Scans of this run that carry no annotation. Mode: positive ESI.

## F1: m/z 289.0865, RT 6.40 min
104.9515:7 131.0479:11 175.0374:16 189.0583:21 211.0702:11 213.0476:9 214.0593:7 229.0852:17 235.0531:9 248.0679:13 250.0730:12 251.0740:19 257.0663:13 257.7942:9 259.0785:22 266.0706:77 266.2949:7 273.0760:16 275.0735:100 278.1936:10 283.0100:11 285.0490:16

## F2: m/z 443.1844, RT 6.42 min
128.0598:5 129.0699:13 145.0636:8 157.0634:13 158.0691:5 166.0802:7 171.0805:13 171.1133:6 184.0872:10 185.0939:4 197.0958:6 198.2522:4 199.0807:6 199.1119:100 200.1166:18 203.0713:35 245.0791:6 353.1711:6 382.2876:4 399.7652:5 399.8333:5 443.1784:5

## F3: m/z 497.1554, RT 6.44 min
161.0560:10 229.0839:8 251.0665:37 252.0721:10 253.0817:24 256.1316:5 265.0826:10 266.0627:8 266.0883:24 267.0962:100 268.1027:6 269.0774:11 271.0845:5 283.0887:7 288.0976:7 289.0852:6 290.0815:8 307.1199:5 371.1085:7 402.1818:5 476.1427:6 497.1504:53

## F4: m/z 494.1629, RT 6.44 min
145.1014:3 175.0380:9 203.0691:13 231.1049:5 245.0831:7 247.0889:4 251.0672:74 252.0718:11 253.0793:4 265.0831:100 266.0911:12 267.0981:17 268.1055:3 269.0793:25 270.0732:3 282.0911:4 283.0926:13 284.0948:6 306.1105:4 351.1778:3 379.1232:3 492.1819:4

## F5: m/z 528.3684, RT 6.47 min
109.0627:3 137.0949:4 159.1134:3 197.0156:3 211.0349:3 229.0853:4 236.1507:4 267.0993:9 273.0580:6 274.0600:4 288.0872:26 320.0960:3 335.2382:4 350.8733:3 365.9227:3 379.2592:4 436.1368:3 451.3226:5 468.3246:3 470.1819:3 525.3099:5 528.3708:100

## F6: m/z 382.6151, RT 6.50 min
134.0612:27 183.0796:17 211.0716:16 229.0860:30 248.0372:14 257.0696:45 266.0696:75 267.0763:18 275.0714:64 303.0295:14 308.1916:16 313.1482:18 339.0230:21 362.0986:54 362.6848:14 371.0581:18 371.1006:100 372.1121:16 373.0948:16 375.4189:17 380.1087:42 380.1501:17

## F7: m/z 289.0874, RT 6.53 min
175.0384:13 178.0114:6 183.1117:6 184.0714:6 211.0798:9 220.0533:6 224.0644:6 229.0840:31 230.0869:8 241.0893:5 247.2328:5 248.0657:7 249.0865:9 257.0343:6 257.0660:33 266.0708:61 266.2493:9 267.0604:5 269.0825:10 275.0749:100 275.2758:5 276.0791:18

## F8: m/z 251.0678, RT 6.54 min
105.0683:53 120.0456:71 127.1489:58 145.0374:68 164.0341:87 174.0436:47 181.0862:100 191.9679:61 196.0688:58 203.0724:45 209.1077:71 217.9992:55 220.1051:58 228.0694:47 230.0025:58 230.9215:76 234.9438:68 235.1319:68

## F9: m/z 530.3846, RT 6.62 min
83.0480:3 100.0734:3 159.1171:3 171.1035:4 175.0429:3 229.0858:8 245.0666:3 245.1134:7 269.0645:3 273.0593:3 287.0788:4 288.0210:3 288.0864:47 289.0889:5 290.0912:3 331.2603:3 383.0670:3 416.1002:3 417.3159:4 418.3194:3 419.1151:4 530.3829:100

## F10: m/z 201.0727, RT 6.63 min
107.9590:9 142.0352:11 148.0468:9 149.0398:7 157.9577:8 158.0696:7 159.1217:7 160.0438:8 169.0449:12 172.0510:7 172.1200:8 176.9755:30 178.0533:100 186.0722:7 187.0600:64 189.8960:11 189.9951:7 190.0703:12 191.0865:11 194.9790:7 194.9951:17 201.0762:55

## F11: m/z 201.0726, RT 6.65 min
136.0185:5 143.0181:5 145.0997:7 147.0242:6 150.0230:4 151.0408:5 155.0576:4 165.0475:4 169.0577:10 171.0775:7 177.0484:12 177.1073:4 178.0570:100 178.2095:8 186.0662:4 187.0611:45 188.1281:8 190.0677:18 192.0488:4 194.9899:7 199.0686:12 201.0720:18

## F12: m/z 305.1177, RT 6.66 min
229.0869:4 245.1163:9 262.0678:4 267.0987:8 282.1019:34 285.1093:3 291.1075:100 292.1090:6 303.1169:4

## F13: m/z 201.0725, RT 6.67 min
99.1328:3 129.0369:3 145.1022:4 150.0474:3 160.0445:8 169.0510:13 171.0459:4 174.8372:4 176.9914:6 178.0577:100 178.2231:3 182.0742:3 183.0655:3 185.0910:3 187.0631:70 189.0331:3 189.8903:3 192.0643:11 199.0499:4 199.0670:7 201.0740:55

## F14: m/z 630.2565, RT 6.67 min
245.1198:11 263.0744:5 273.0992:4 282.1043:33 291.1077:70 383.0672:5 385.0726:5 386.1487:6 386.3482:4 386.6514:7 395.1518:94 395.6531:55 396.1543:10 403.0800:9 404.1562:19 404.6628:13 406.6571:7 407.1559:4 507.1938:6 508.2032:100 508.7037:63 509.2071:23

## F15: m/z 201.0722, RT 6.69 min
115.0509:10 128.9510:12 149.0453:15 158.9551:10 160.0463:35 161.0600:10 169.0510:13 172.0546:10 173.0491:12 173.0945:11 176.9760:39 177.9576:10 178.0592:65 178.2296:10 178.9842:13 185.0260:12 186.0309:13 187.0633:100 188.0556:15 190.0694:13 192.0694:34 194.9870:21

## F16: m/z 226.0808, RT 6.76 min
93.1191:8 131.0424:11 147.0461:11 158.0674:9 159.0437:18 172.0601:10 175.0386:100 187.0382:55 187.0762:11 189.0619:8 195.0790:9 196.0919:10 201.0552:12 203.0651:20 203.1130:8 206.0448:8 211.0717:9 212.0699:30 214.0613:13 215.0685:12 222.0585:11 226.0842:17

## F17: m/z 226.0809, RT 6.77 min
90.9776:9 147.0480:18 156.0369:9 159.0454:31 162.0137:10 173.0591:23 175.0379:100 184.9622:10 185.0123:8 185.0611:12 187.0391:28 194.2200:8 201.0569:8 203.0630:17 204.0380:8 211.0750:16 212.0708:25 213.0536:13 214.0645:11 215.0753:19 221.0740:30 224.0744:10

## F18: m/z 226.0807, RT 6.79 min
128.0621:14 131.0489:29 147.0435:20 159.0431:19 169.0703:10 171.0483:16 175.0379:100 183.0869:9 184.0052:9 184.9684:20 185.0584:12 187.0392:43 187.0762:14 201.0543:10 202.9802:9 203.0621:18 204.9708:9 211.0786:10 212.0625:24 213.0513:14 214.0523:8 215.0665:9

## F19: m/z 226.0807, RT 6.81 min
131.0490:11 134.0393:5 135.0437:6 145.0654:8 159.0444:10 161.0350:5 169.0703:13 172.0499:6 173.0643:7 175.0398:100 184.0019:5 184.9738:7 187.0403:12 187.0770:22 197.0481:6 200.0552:10 201.0573:6 207.0964:8 212.0720:7 213.0522:23 214.0582:13 224.0817:6

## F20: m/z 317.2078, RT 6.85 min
81.0308:100 97.0255:48 107.0816:15 147.1175:25 149.0582:55 155.0700:28 182.0477:13 203.0337:19 204.0384:19 216.0835:20 229.0894:24 232.9146:16 238.9590:14 243.1679:52 244.1765:19 259.0930:79 282.0872:17 315.0573:15 315.0979:15 315.1285:24 315.1556:47 317.2038:95

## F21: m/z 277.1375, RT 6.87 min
105.0204:6 105.0692:5 131.0003:19 149.0116:18 150.1366:7 156.0351:41 167.0229:17 183.0423:5 213.0504:6 215.0217:7 229.0919:7 234.9519:11 241.0448:6 254.7898:5 255.9527:6 264.0745:11 266.0735:11 267.1175:7 273.0768:30 275.0695:30 275.2759:6 277.1383:100

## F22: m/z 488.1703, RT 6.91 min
201.0420:4 244.0606:29 245.0649:5 272.0554:53 273.0589:9 274.0671:3 470.1582:4 471.1802:5 472.1809:2 488.1700:100

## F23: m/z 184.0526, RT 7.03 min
121.0292:11 127.0128:6 129.0707:8 133.0287:8 137.0133:11 141.1022:10 141.9569:13 152.0285:6 157.0726:10 159.9688:18 161.0372:35 162.0060:7 162.1478:8 162.9880:11 167.0866:10 170.0424:100 171.0364:11 172.9106:5 173.0430:24 179.0015:16 179.0441:26 182.0703:10

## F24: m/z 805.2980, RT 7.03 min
251.0678:5 265.0837:12 493.1618:100 494.1660:33 495.1688:4

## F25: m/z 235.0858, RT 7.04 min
115.0512:14 117.9990:12 128.0665:11 152.9482:11 153.0704:13 155.0867:15 156.0276:15 157.0711:20 161.0336:14 166.0232:12 167.0883:21 175.0332:42 183.0920:12 184.0398:100 194.0523:15 203.0639:72 207.0617:11 212.0705:27 213.0527:20 215.0732:25 222.9410:11 235.0885:38

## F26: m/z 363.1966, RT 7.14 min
81.0695:14 107.0845:14 142.9886:7 143.0141:100 144.0152:25 159.0374:7 161.1293:10 184.0416:9 208.9049:7 213.0892:8 230.9247:7 243.1666:45 244.1714:8 261.1819:19 290.8543:9 292.9125:7 321.2676:7 322.1111:7 322.1904:7 324.0528:7 350.9301:10 363.1986:39

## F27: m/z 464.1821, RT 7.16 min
83.0480:2 104.9578:3 213.0552:2 222.0869:15 229.0849:4 265.0829:71 266.0854:9 312.6822:4 323.0585:3 333.8044:2 365.8935:2 367.8737:3 376.1216:3 406.3560:3 436.4048:3 437.5279:3 443.3136:2 464.1843:100

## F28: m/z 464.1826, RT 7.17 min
111.9472:4 115.9822:3 133.0334:2 141.0500:3 203.0805:2 222.0869:15 250.9921:2 264.9912:3 265.0829:72 266.0858:18 267.0880:4 275.0861:3 303.9125:3 321.0762:3 323.0604:4 337.0952:3 350.1129:3 387.8629:3 397.1749:3 413.6592:3 460.1472:3 464.1820:100

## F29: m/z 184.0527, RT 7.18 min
74.9537:8 117.9792:14 125.9839:9 133.0303:8 133.9800:16 143.0255:11 143.9603:9 146.0877:9 152.0300:41 155.0796:8 157.0676:13 159.9694:20 160.0574:9 161.0353:100 162.9865:9 170.0421:45 171.0776:10 173.0361:13 179.0467:28 179.1101:12 182.0448:17 184.0550:13

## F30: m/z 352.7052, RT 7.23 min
84.9583:17 121.0877:18 124.0394:21 147.1150:23 159.1161:19 177.0406:19 179.0867:19 181.0500:22 195.0523:43 195.1588:19 210.7609:26 263.8831:22 268.1772:20 270.0919:20 285.1615:25 314.1780:89 323.6884:100 325.0973:21 332.1901:21 342.0797:19 349.0605:49 351.1626:21

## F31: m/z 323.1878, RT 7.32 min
107.0835:18 119.0868:17 121.0636:53 133.1015:13 147.1124:21 159.0397:13 187.1131:47 195.0571:21 205.1219:100 206.1268:16 217.1593:13 227.1232:14 239.0762:14 243.1271:16 253.1115:13 278.3311:13 281.0761:22 294.0784:25 294.1676:23 314.1709:40 321.2288:14 323.1839:36

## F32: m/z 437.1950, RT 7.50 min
95.0500:21 113.0561:19 119.0846:24 122.0682:26 129.0705:23 175.1136:21 183.0782:21 183.1176:31 233.0820:20 237.2659:19 267.1735:20 277.0834:19 297.1877:21 298.0981:20 305.1546:38 307.1240:20 331.1285:23 341.1858:25 377.1333:24 393.1768:20 395.1537:23 437.2008:100

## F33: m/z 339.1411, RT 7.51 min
109.0971:8 177.0424:13 182.1077:8 202.1775:9 209.0914:8 218.0659:11 219.1755:16 229.0913:13 237.1593:8 258.2666:9 264.0712:7 271.1109:7 286.0469:11 299.0895:8 310.0814:9 312.9667:8 315.0928:10 315.9896:8 319.1117:8 333.8496:10 337.0658:17 337.1059:100

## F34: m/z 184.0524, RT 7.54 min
84.9492:24 96.9925:20 97.9647:25 97.9947:24 102.9695:25 117.9780:34 128.0626:21 137.9801:22 141.9599:33 142.1758:46 143.0230:18 145.0548:20 157.0667:18 159.9660:63 160.9886:30 161.0384:65 170.0401:100 171.0482:24 177.9768:19 179.0463:100 182.0481:33 184.0504:31

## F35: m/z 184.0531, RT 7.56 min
84.9569:7 113.9613:24 115.0508:6 116.9700:10 129.0699:6 131.0835:8 133.0421:12 133.9785:8 139.0390:11 141.9583:6 147.0396:13 152.0322:9 160.1096:8 161.0365:46 161.9704:12 169.0190:9 169.0572:7 170.0410:100 172.9637:7 175.0423:9 179.0420:17 182.0576:13

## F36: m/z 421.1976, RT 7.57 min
98.9756:4 155.0844:4 165.1349:3 173.1282:3 175.0419:7 195.0536:3 211.0707:4 269.1001:4 287.1352:4 319.1262:19 345.0831:4 346.0648:6 347.1630:4 363.0749:36 365.2439:4 387.1289:5 387.4244:4 397.2766:6 400.6865:5 419.1824:12 419.2874:4 421.1980:100

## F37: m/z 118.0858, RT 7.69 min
115.5267:12 118.0860:100

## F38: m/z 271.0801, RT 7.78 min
153.0153:5 165.0698:6 167.0775:5 168.0412:5 177.0441:7 181.0621:10 186.0506:4 189.0467:4 195.0786:4 202.0882:5 210.0665:5 213.9585:6 214.9957:4 241.0807:7 252.0578:5 256.0749:4 257.0613:4 262.0742:44 263.0781:10 266.0715:5 269.2669:4 271.0790:100

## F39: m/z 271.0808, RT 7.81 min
155.0799:8 157.0426:7 159.0380:6 168.0184:6 168.1686:6 177.0543:7 184.0522:5 186.0576:6 199.0739:10 211.0251:7 218.9527:6 224.0464:5 226.1039:5 227.0721:6 229.0816:5 235.0380:5 246.0453:5 251.0320:7 256.2640:6 262.0739:12 266.2986:5 271.0799:100

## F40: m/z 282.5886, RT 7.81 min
177.0470:4 183.0809:4 189.0525:4 211.0764:3 262.0760:26 263.0766:4 264.0692:4 271.0309:3 271.0812:100 272.0776:10 280.0858:40 281.0843:10

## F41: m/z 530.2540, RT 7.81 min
131.0484:12 189.0214:7 189.0535:75 190.0590:17 203.0707:30 204.0691:6 215.0712:5 217.0838:5 229.0873:7 230.0864:5 255.1037:8 271.0759:4 283.1329:22 284.1415:7 309.1424:5 363.0808:4 377.1035:8 485.1306:6 485.1975:100 486.1949:24 487.1992:6 528.2084:17

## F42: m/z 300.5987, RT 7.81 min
159.0360:4 163.0662:4 168.0570:4 177.0516:12 181.0654:5 183.0781:7 199.0760:4 210.0632:4 221.0929:4 251.0635:4 252.9449:3 262.0757:33 271.0790:71 273.0702:5 280.0865:62 280.3157:3 285.9460:3 287.0844:7 289.0921:100 291.1413:4 298.0981:5 299.0705:5

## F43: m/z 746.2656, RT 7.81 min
197.0990:4 225.0921:5 262.0406:8 262.0750:44 265.0838:3 271.0807:51 272.0809:3 280.0860:29 281.0911:3 282.0793:4 289.0928:8 383.1226:32 392.1252:23 504.1702:100 504.6709:55 505.1756:15 507.1765:17 508.1764:5 508.2150:4 524.6799:5 722.5713:5 746.2611:61

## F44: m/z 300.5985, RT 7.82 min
210.0692:5 225.0887:6 262.0778:25 271.0810:43 276.9384:3 280.0855:38 281.0911:3 287.0857:5 289.0916:100 298.0971:7

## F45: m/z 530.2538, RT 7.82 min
131.0483:10 159.0416:5 189.0542:81 203.0708:30 204.0676:4 215.0669:4 217.0938:5 229.0798:6 262.0815:5 269.1162:7 271.0774:5 283.1284:15 286.0751:11 377.0757:4 377.1050:6 378.1021:4 439.1983:6 485.1956:100 486.1990:35 504.1729:4 528.1697:10 528.2092:24

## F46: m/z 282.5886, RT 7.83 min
115.0588:6 161.1247:5 177.0473:11 193.9498:4 194.0679:4 195.0526:4 196.0887:4 196.1186:6 215.1529:8 217.0559:5 245.2307:4 246.9235:4 260.1210:6 261.0074:9 262.0771:35 264.0671:4 270.0866:9 271.0791:100 272.0707:9 274.0813:4 280.0832:52 281.0844:7

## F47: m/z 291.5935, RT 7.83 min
90.9757:6 168.0480:14 171.0404:7 182.0676:10 200.0612:6 211.0752:7 212.8020:7 213.0951:13 225.0872:13 251.0700:14 262.0713:32 265.0625:7 267.0753:9 271.0821:36 272.0946:6 277.0726:7 280.0841:51 281.0847:13 282.0966:10 284.2046:7 289.0923:100 290.0875:9

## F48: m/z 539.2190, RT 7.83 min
194.0962:4 201.0398:9 234.1262:9 244.0583:40 245.0617:4 248.1399:4 250.1576:15 251.1620:7 272.0540:100 273.0597:11 274.0759:10 275.0655:4 289.0871:4 495.3387:7 496.3528:4 521.2036:18 522.2075:11 539.2153:77

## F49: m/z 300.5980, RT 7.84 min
119.0840:18 159.1147:14 163.0386:16 175.0410:26 178.0512:13 182.0737:26 202.0768:13 229.0866:16 237.0658:16 249.1369:13 259.8869:14 266.0680:12 266.9901:15 269.0255:16 271.0713:31 275.0238:12 280.0842:92 283.8768:12 289.0920:100 290.1001:18 291.2045:13 294.9477:16

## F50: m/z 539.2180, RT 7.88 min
184.0735:10 234.1270:5 244.0603:32 245.0651:5 250.1586:26 251.1631:6 272.0550:98 273.0597:11 274.0710:14 507.4971:4 521.2069:17 522.2089:7 536.3641:5 539.2178:100

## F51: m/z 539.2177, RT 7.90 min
184.0738:5 235.1322:3 244.0606:36 245.0634:6 250.1582:15 251.1670:5 252.1743:10 272.0551:100 273.0570:13 274.0672:13 275.0749:4 521.2078:11 523.2250:14 536.3668:4 539.2194:41

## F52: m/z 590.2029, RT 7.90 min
161.1349:3 187.1505:3 201.0497:4 229.0819:6 242.0434:4 266.0743:4 267.0683:4 280.0612:6 310.1066:42 311.1138:7 338.1019:48 339.1071:9 346.2482:5 465.3352:4 530.1526:5 530.1889:4 545.9981:4 548.1702:7 571.3979:4 576.1654:8 587.4117:5 590.2043:100

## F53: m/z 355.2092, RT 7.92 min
95.0855:20 112.9878:20 131.0022:27 145.0990:24 147.1181:25 159.0126:28 167.0210:31 192.0988:19 195.0553:28 213.1621:17 229.0793:18 233.0691:100 251.0797:67 270.1877:18 274.8964:23 282.1736:18 295.1677:24 314.1703:24 323.1879:67 331.0562:24 332.8889:24 349.0601:25

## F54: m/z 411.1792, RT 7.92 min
107.0474:4 121.0303:6 160.0428:6 175.1188:5 177.0442:7 181.0544:4 195.0534:16 213.0546:5 257.0820:9 267.0619:6 274.0644:4 294.0897:5 309.1131:100 310.1212:7 327.1208:75 328.1237:17 344.1837:8 370.8837:6 387.1180:4 388.8928:6 405.1254:10 411.1803:40

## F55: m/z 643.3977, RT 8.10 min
81.0305:7 125.0573:14 163.1478:4 175.0385:4 231.1014:4 243.1714:21 244.1761:5 299.1664:4 321.1473:60 322.1509:12 345.2400:100 346.2424:23 349.1393:21

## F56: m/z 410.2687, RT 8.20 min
86.0236:15 107.0466:13 121.0276:20 161.1331:46 162.0524:11 164.0710:40 165.0713:12 177.0421:11 180.0657:100 182.0635:12 217.0902:11 229.0477:9 231.0769:13 248.1294:35 256.0635:13 271.1136:17 328.1149:10 349.1429:16 388.7129:11 390.1067:11 405.1179:43 410.2670:46

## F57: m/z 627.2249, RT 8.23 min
219.0899:3 232.0978:8 247.0843:13 248.0929:61 249.0977:6 289.1188:100 290.1266:23 291.1306:4 310.1059:5 329.1726:4

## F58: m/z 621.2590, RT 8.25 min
248.0911:3 252.1356:4 266.1506:4 282.0812:5 310.0695:5 310.1052:11 321.1032:5 321.1462:100 322.1480:14 323.1548:8 326.1414:4 338.1038:21 339.1074:11 340.1170:15 390.0318:3 390.0992:4 420.1449:4 619.4401:5 621.2595:38

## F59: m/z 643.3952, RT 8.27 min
81.0286:7 125.0569:12 133.1034:3 183.0994:7 243.1710:19 244.1791:4 321.1454:12 345.2403:100 346.2473:15 349.1365:11

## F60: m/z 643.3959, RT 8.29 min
81.0690:10 125.0557:10 163.1476:11 203.1721:13 225.0555:6 233.1245:6 243.1695:58 244.1802:6 321.1450:19 322.1543:10 324.1163:6 343.2255:8 345.2395:100 346.2464:19 349.1385:19 350.1367:8 356.9144:6 460.7997:6 559.8016:6 570.2392:6 575.4549:6 640.8284:8

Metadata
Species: Citrus sinensis
Acquired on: maXis 4G
Preparation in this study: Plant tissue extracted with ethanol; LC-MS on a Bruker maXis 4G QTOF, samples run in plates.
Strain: Ruby Red
Material: Roots
Hlb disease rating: 3
Genotype: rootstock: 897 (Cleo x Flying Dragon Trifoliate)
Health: Non-Survivor
Project: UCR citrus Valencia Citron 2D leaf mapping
